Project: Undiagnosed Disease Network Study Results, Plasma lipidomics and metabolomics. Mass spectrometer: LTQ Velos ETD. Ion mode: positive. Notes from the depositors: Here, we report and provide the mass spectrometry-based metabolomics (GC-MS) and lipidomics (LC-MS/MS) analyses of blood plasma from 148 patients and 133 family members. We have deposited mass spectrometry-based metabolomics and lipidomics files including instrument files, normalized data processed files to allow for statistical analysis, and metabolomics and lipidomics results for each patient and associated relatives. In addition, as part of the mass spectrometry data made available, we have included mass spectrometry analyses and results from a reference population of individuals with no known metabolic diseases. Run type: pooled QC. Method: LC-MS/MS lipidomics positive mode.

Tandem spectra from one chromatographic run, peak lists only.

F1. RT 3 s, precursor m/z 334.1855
97.0067 45
99.0238 37
101.0332 54
109.0412 19
111.1082 19
112.9903 43
115.0261 30
123.0722 29
124.9625 9
131.1148 23
139.0707 11
141.0969 12
149.0573 23
155.1837 20
157.0226 17
167.0976 18
169.1499 26
171.0582 43
187.1979 8
204.0248 27
229.1686 8
257.2537 14
267.1613 11
271.1236 16
299.2040 30
315.1831 10
316.2646 47
317.2582 100

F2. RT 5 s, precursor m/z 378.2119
97.0643 100
99.0440 92
115.0758 53
123.0808 57
125.0613 47
141.0905 53
170.1918 27
193.1248 33
202.1770 29
360.2171 54

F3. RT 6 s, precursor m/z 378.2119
95.0967 13
96.9865 29
99.0182 62
108.9951 11
111.0455 38
113.1031 19
115.0434 28
121.0570 12
123.0499 30
141.0837 14
155.1402 13
157.0261 23
168.1595 11
181.0720 12
183.0694 11
187.0381 10
231.0126 11
237.2337 10
248.2086 13
253.0119 10
315.2285 23
318.0733 22
321.0684 10
333.2448 15
342.1051 19
343.2159 38
360.1563 100
361.1387 77

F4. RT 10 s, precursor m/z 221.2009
109.1306 3
111.0568 8
113.0510 4
122.8885 7
125.0814 10
133.0311 4
135.1658 3
136.1650 3
149.0008 4
151.1776 5
161.0643 10
163.1449 15
175.0527 27
177.2050 8
179.1628 13
203.2260 100

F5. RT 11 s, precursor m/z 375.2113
109.0298 8
123.0486 8
155.0342 14
175.0082 9
177.0361 7
191.1952 9
209.1442 7
219.1775 9
245.1860 7
255.1342 14
261.1879 8
263.3116 8
265.2593 7
271.1339 12
277.0161 10
285.3422 7
291.2274 8
301.1469 11
317.2522 10
329.2201 14
330.2639 9
331.0598 14
333.1828 16
339.2333 8
340.1399 16
347.2515 7
357.1678 100
358.1832 79

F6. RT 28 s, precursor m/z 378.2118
97.0647 100
99.0438 97
101.0585 41
111.0794 31
113.0594 56
131.0704 60
139.0297 37
141.0906 84
142.0995 39
203.8238 29
273.1872 31
341.0548 34
360.2440 43

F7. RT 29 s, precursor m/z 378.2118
96.9732 52
98.9164 28
100.9489 22
111.0256 34
113.0495 33
115.0842 30
121.0053 11
123.0366 24
130.9787 11
139.0798 17
141.0000 23
154.9821 11
157.0549 40
171.1187 14
183.1088 13
248.2632 41
257.1811 16
279.0895 12
315.0913 39
318.1428 25
333.2007 14
334.0137 11
336.2213 13
342.3561 10
343.2520 33
350.3867 11
360.2195 100
361.2124 99

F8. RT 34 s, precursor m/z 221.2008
109.0203 7
111.1344 8
125.0425 5
127.0737 9
128.9924 4
145.1256 8
149.0112 5
161.1115 28
163.2041 15
165.2169 7
177.0520 7
179.1243 13
185.9531 3
193.1801 15
203.2127 100

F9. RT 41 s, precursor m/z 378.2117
92.1101 29
97.0645 66
99.0437 100
101.0592 66
113.0597 56
115.0750 53
123.0802 49
131.0703 38
134.8394 31
141.0915 55
142.0994 55
145.0719 36
171.8162 37
210.1361 30
234.0701 30
275.0639 30
313.8168 39
360.1174 56
360.2206 39

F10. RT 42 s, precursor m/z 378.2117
95.0616 25
99.0316 47
101.0905 13
111.0823 27
113.0975 48
115.0656 23
122.9808 25
139.0328 10
141.0671 27
155.1361 18
157.1437 28
171.1361 14
203.0648 18
225.2567 15
235.1922 9
248.1780 36
265.1642 21
301.0526 14
315.0878 13
318.2445 13
333.3593 18
334.2828 17
336.4156 15
342.1501 13
343.3121 60
347.1755 9
360.2603 96
361.2034 100

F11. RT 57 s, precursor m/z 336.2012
97.0990 22
101.0769 14
109.0768 5
115.0916 33
121.0550 4
122.9915 20
136.9968 9
141.0606 8
148.0805 7
155.2000 4
156.9464 5
159.1333 7
183.1834 5
201.1179 4
236.2985 7
249.2846 4
251.0964 10
264.2095 4
269.3152 9
273.2625 5
280.3351 4
285.2743 7
290.2269 4
294.9697 5
300.2645 16
301.1585 51
318.2258 83
319.2442 100

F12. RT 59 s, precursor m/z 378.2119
95.0290 9
96.9616 13
99.0957 22
101.0607 14
107.0248 6
111.0842 20
113.0286 26
115.1069 30
125.1364 6
137.1147 7
150.9770 9
156.9043 19
167.0450 6
169.0857 6
183.1222 7
220.1262 8
248.2560 11
290.3117 6
291.2881 9
315.3164 7
318.2549 11
319.3478 9
320.3161 7
337.2372 10
342.1902 7
343.3105 14
360.3061 100
361.3043 57
